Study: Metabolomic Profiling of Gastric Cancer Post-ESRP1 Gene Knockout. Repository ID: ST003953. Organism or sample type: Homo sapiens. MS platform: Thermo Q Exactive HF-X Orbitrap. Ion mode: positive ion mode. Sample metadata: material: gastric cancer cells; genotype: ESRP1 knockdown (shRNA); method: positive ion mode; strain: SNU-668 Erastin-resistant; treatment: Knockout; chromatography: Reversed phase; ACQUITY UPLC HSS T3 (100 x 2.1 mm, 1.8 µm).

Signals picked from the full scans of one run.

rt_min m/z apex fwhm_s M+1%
7.54 307.0119 2.3e6 5 -
7.54 506.2304 2.2e6 3 -
7.54 409.2828 2.1e6 4 -
7.54 485.2018 2.1e6 3 -
7.55 179.0681 1.3e7 6 -
7.55 282.9756 1.2e7 5 24
7.55 261.9476 9.4e6 4 -
7.55 119.9877 6.1e6 5 -
7.55 401.9359 5.8e6 4 -
7.55 205.9284 4.9e6 5 -
7.55 221.0714 4.5e6 5 -
7.55 439.9976 4.4e6 4 -
7.55 281.9797 4.4e6 5 -
7.55 205.0665 4.1e6 5 -
7.55 326.0428 4.0e6 5 -
7.55 119.0113 3.8e6 5 -
7.55 199.0481 3.4e6 5 -
7.55 137.0213 2.8e6 4 -
7.55 342.8745 2.6e6 4 -
7.55 262.9680 2.5e6 3 -
7.55 199.0759 2.5e6 5 -
7.55 424.9613 2.5e6 3 -
7.55 358.2348 2.4e6 3 -
7.55 341.0358 2.2e6 2 -
7.56 117.9906 1.4e7 6 -
7.56 280.9785 1.2e7 5 -
7.56 234.9287 1.1e7 4 18
7.56 340.2059 9.0e6 5 27
7.56 298.9803 7.6e6 4 -
7.56 247.1134 7.5e6 6 -
7.56 181.0653 7.1e6 5 -
7.56 398.9368 6.5e6 4 -
7.56 410.3106 6.0e6 12 -
7.56 224.0892 5.9e6 5 -
7.56 246.0224 5.4e6 5 -
7.56 423.9597 5.4e6 4 -
7.56 163.0348 5.3e6 5 -
7.56 274.9875 5.1e6 4 -
7.56 436.9992 5.0e6 4 -
7.56 185.0303 4.5e6 5 -
7.56 272.9904 4.4e6 4 -
7.56 359.9079 4.2e6 4 -
7.56 398.2661 4.1e6 5 -
7.56 444.1757 4.0e6 5 -
7.56 300.0094 3.8e6 4 -
7.56 444.1577 3.7e6 3 -
7.56 275.9552 3.6e6 4 -
7.56 265.9422 3.5e6 4 -
7.56 271.9697 3.4e6 2 -
7.56 158.0216 3.3e6 5 -
7.56 396.2619 3.2e6 3 -
7.56 415.2924 3.2e6 4 -
7.56 345.2743 3.0e6 4 -
7.56 281.9986 3.0e6 3 -
7.56 289.0110 2.8e6 4 -
7.56 170.0567 2.8e6 4 -
7.56 252.9392 2.5e6 3 -
7.56 338.8799 2.3e6 3 -
7.56 496.2022 2.1e6 2 -
7.56 204.9321 1.9e6 4 -
7.56 254.9362 1.9e6 3 -
7.57 400.9342 1.3e7 5 -
7.57 209.0517 1.3e7 6 -
7.57 417.9681 1.3e7 5 45
7.57 145.0009 1.1e7 5 -
7.57 271.9767 1.1e7 6 -
7.57 402.9313 9.3e6 5 37
7.57 438.9963 9.1e6 5 -
7.57 219.0742 8.7e6 6 -
7.57 391.2799 6.9e6 13 -
7.57 186.0274 6.8e6 6 -
7.57 277.9525 5.2e6 3 -
7.57 377.9184 4.3e6 4 -
7.57 399.9384 4.1e6 4 -
7.57 216.0633 3.4e6 5 -
7.57 283.9958 3.3e6 4 -
7.57 229.0839 3.2e6 5 -
7.57 361.9053 3.0e6 4 -
7.57 363.2849 2.6e6 6 -
7.57 312.0354 2.5e6 5 -
7.57 442.1601 2.4e6 3 -
7.57 504.2329 2.3e6 4 -
7.57 242.9698 1.9e6 2 -
7.58 161.0376 1.4e7 6 -
7.58 314.0169 1.3e7 5 35
7.58 236.9259 1.3e7 4 26
7.58 239.1254 1.0e7 6 -
7.58 440.9935 8.7e6 4 29
7.58 203.9311 6.8e6 5 -
7.58 222.9622 4.8e6 4 -
7.58 333.0478 4.3e6 4 -
7.58 224.9595 4.2e6 4 -
7.58 324.0455 4.0e6 4 -
7.58 218.0789 4.0e6 5 -
7.58 176.0321 3.8e6 5 -
7.58 302.0066 3.6e6 4 -
7.58 438.0007 3.5e6 3 -
7.58 340.8773 3.1e6 4 -
7.58 324.0020 2.7e6 4 -
7.58 305.0148 2.6e6 4 -
